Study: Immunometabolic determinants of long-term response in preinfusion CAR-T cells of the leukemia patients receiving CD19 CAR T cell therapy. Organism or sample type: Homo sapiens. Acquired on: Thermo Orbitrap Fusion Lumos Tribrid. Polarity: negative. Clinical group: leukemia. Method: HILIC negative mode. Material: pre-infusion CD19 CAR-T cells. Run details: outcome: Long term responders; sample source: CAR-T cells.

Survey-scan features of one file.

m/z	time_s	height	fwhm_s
298.9190	580	7.5e4	23
173.9576	580	6.3e4	42
234.9214	580	3.8e4	23
201.6853	581	8.5e4	25
280.9084	581	4.4e4	22
88.0040	581	2.3e5	11
210.9311	581	3.9e4	14
78.9611	581	3.8e4	15
208.9344	582	8.8e4	21
255.9487	584	4.8e4	20
358.9279	584	3.5e4	13
292.9039	584	3.0e4	18
116.0255	584	1.8e5	16
184.0103	584	7.1e4	18
178.9602	585	3.0e5	18
85.0044	585	2.7e5	5
260.9631	585	2.4e5	23
320.9718	585	1.4e5	13
91.0302	585	1.3e5	4
116.0353	585	1.2e5	5
258.9264	585	9.5e4	18
187.0100	585	8.1e4	18
156.9989	585	5.2e4	14
215.0044	585	4.3e4	15
159.0150	585	3.7e4	15
176.9810	585	3.1e4	17
168.9995	585	3.0e4	15
379.0040	585	1.8e5	12
114.0197	585	1.2e5	5
256.9458	585	4.8e4	17
111.0201	586	3.3e5	3
283.0285	586	2.7e5	20
254.9484	586	2.6e5	18
124.1219	586	2.3e5	4
73.0295	586	1.8e5	3
343.0372	586	1.6e5	13
276.9370	586	1.4e5	21
199.0107	586	9.1e4	7
220.9707	586	7.0e4	20
402.9749	586	6.1e4	13
278.9855	586	5.5e4	19
314.8932	586	4.4e4	20
359.0149	586	5.7e4	14
256.9373	586	3.0e4	16
303.0223	586	3.0e4	15
322.9694	587	4.0e4	13
96.9724	587	3.4e4	13
410.9540	587	7.4e4	23
321.9732	587	4.2e4	14
345.0350	587	3.9e4	9
121.0296	588	1.8e5	4
129.0558	588	1.7e5	4
202.0600	588	1.6e5	10
236.9922	588	1.1e5	16
374.9872	588	5.2e4	17
89.8136	588	3.7e4	16
380.9095	588	3.5e4	14
160.8421	588	3.0e4	27
202.0931	588	2.7e5	35
101.0245	588	1.6e5	6
202.4728	588	8.4e4	4
201.6820	588	8.4e4	3
201.0307	588	5.1e4	6
352.9217	588	4.4e4	27
262.9606	588	4.0e4	21
88.0040	589	2.4e5	9
314.9154	589	4.4e4	18
72.9931	589	1.1e5	3
202.4755	589	7.3e4	18
202.0612	590	1.8e5	23
202.1056	591	5.2e4	6
85.0044	592	2.5e5	36
121.0296	592	1.9e5	8
336.9504	592	4.2e4	19
432.9358	592	3.0e4	18
116.0255	592	1.7e5	11
202.4727	592	6.4e4	2
350.9328	592	5.5e4	24
365.0316	592	3.5e4	22
73.0295	593	2.0e5	6
342.9663	593	4.8e4	27
124.1219	593	1.9e5	2
95.0251	594	1.6e5	5
91.0302	594	1.4e5	4
124.1219	595	2.1e5	9
101.0244	596	1.4e5	3
91.0302	596	1.3e5	3
88.0040	597	2.3e5	2
115.0401	597	2.0e5	11
128.0354	597	1.9e5	21
202.4755	597	6.8e4	7
129.0558	599	1.6e5	6
73.0295	600	1.8e5	9
96.9726	600	3.8e4	4
91.0302	601	1.5e5	4
129.0557	601	1.5e5	7
91.0302	604	1.6e5	11
101.0244	605	1.6e5	12
115.0401	605	1.9e5	10
202.0549	605	6.1e4	3
